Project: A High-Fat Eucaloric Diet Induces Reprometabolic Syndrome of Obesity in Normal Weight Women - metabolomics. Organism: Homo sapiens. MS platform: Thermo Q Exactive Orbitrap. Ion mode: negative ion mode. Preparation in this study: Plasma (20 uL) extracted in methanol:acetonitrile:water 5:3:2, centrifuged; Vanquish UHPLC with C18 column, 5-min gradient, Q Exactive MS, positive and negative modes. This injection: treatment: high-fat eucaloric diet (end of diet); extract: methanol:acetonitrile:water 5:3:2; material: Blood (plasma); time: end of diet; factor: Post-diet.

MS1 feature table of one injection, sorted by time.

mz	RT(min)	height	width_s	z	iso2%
118.926	0.07	1.5e5	2	-	-
131.035	0.07	2.1e4	3	-	-
100.998	0.11	1.7e5	2	-	-
99.990	0.11	2.7e4	3	-	-
118.926	0.16	1.4e5	17	-	-
116.923	0.21	3.5e4	15	-	-
94.982	0.27	1.9e4	13	-	-
116.961	0.39	2.2e4	5	-	-
76.969	0.44	2.0e5	12	-	-
465.971	0.46	2.6e5	1	-	-
369.983	0.47	3.8e5	1	-	-
259.014	0.47	4.7e5	2	-	-
694.014	0.47	4.5e5	1	-	-
696.512	0.47	2.9e5	2	-	-
161.960	0.47	2.3e5	2	-	-
368.985	0.47	2.2e5	3	-	-
420.010	0.47	1.8e5	2	-	-
522.508	0.47	1.7e5	2	-	-
87.001	0.47	1.6e5	2	-	-
445.968	0.47	1.6e5	1	-	-
243.990	0.47	1.3e5	2	-	-
689.024	0.47	1.3e5	2	-	-
345.985	0.47	1.3e5	1	-	-
286.001	0.47	8.6e4	1	-	-
230.958	0.47	7.8e4	1	-	-
370.981	0.47	7.1e4	1	-	-
464.973	0.47	5.6e4	2	-	-
687.027	0.48	3.9e5	2	2	-
686.526	0.48	2.7e5	1	-	-
230.982	0.48	2.3e5	1	-	-
317.991	0.48	2.1e5	2	-	-
510.523	0.48	1.8e5	1	-	-
313.065	0.48	1.3e5	3	-	-
86.751	0.48	1.3e5	4	-	-
188.947	0.48	1.3e5	1	-	-
257.008	0.48	1.2e5	3	-	-
313.996	0.48	1.2e5	1	-	-
226.987	0.48	9.4e4	1	-	-
255.018	0.48	7.6e4	1	-	-
290.006	0.48	1.8e5	3	-	-
677.541	0.49	4.2e5	2	-	-
339.015	0.49	4.1e5	3	2	-
678.540	0.49	3.4e5	2	-	-
163.003	0.49	2.1e5	3	-	-
112.039	0.49	1.3e5	1	-	-
75.227	0.49	7.8e4	1	-	-
214.025	0.49	2.7e5	2	-	-
172.008	0.50	4.9e5	3	-	-
88.039	0.50	3.3e5	1	-	-
659.570	0.50	3.1e5	1	-	-
256.001	0.50	2.8e5	3	-	-
125.986	0.50	1.6e5	3	-	-
185.971	0.50	1.5e5	3	-	-
146.541	0.50	1.4e5	2	-	-
212.959	0.50	3.7e5	3	-	-
496.046	0.50	2.6e5	3	-	-
283.026	0.50	2.6e5	3	-	-
82.258	0.50	2.0e5	4	-	-
969.132	0.50	1.9e5	3	1	-
259.019	0.50	1.9e5	4	-	-
681.035	0.50	1.5e5	4	-	-
316.993	0.50	1.2e5	2	-	-
130.032	0.51	4.6e5	2	-	-
176.992	0.51	2.9e5	3	-	-
140.002	0.51	2.6e5	3	-	-
240.043	0.51	2.0e5	3	-	-
73.231	0.51	1.4e5	3	-	-
375.036	0.51	1.2e5	4	-	-
123.970	0.51	9.8e4	2	-	-
171.000	0.51	5.2e5	3	-	-
273.073	0.51	4.9e5	2	-	-
299.020	0.51	4.5e5	3	-	-
353.996	0.51	4.1e5	4	-	-
951.159	0.51	3.6e5	2	-	-
356.993	0.51	3.6e5	4	-	-
271.025	0.51	3.6e5	3	-	-
641.091	0.51	3.4e5	4	-	-
211.987	0.51	3.2e5	2	-	-
444.970	0.51	3.0e5	3	-	-
352.015	0.51	2.5e5	3	-	-
173.056	0.51	2.4e5	3	-	-
328.023	0.51	2.4e5	2	-	-
229.984	0.51	2.1e5	3	-	-
913.212	0.51	2.0e5	1	-	-
257.022	0.51	2.0e5	4	-	-
97.967	0.51	1.9e5	3	-	-
98.964	0.51	1.8e5	3	-	-
263.010	0.51	1.7e5	4	-	-
269.009	0.51	1.7e5	3	-	-
168.507	0.51	1.7e5	2	-	-
254.994	0.51	1.7e5	3	-	-
105.073	0.51	1.5e5	3	-	-
298.012	0.51	1.4e5	4	-	-
69.014	0.51	1.4e5	1	-	-
255.048	0.51	1.3e5	2	-	-
661.066	0.52	4.9e5	3	1	72
495.048	0.52	4.5e5	3	2	-
330.095	0.52	4.5e5	3	-	-
321.042	0.52	4.2e5	2	2	-
160.024	0.52	4.2e5	3	-	-
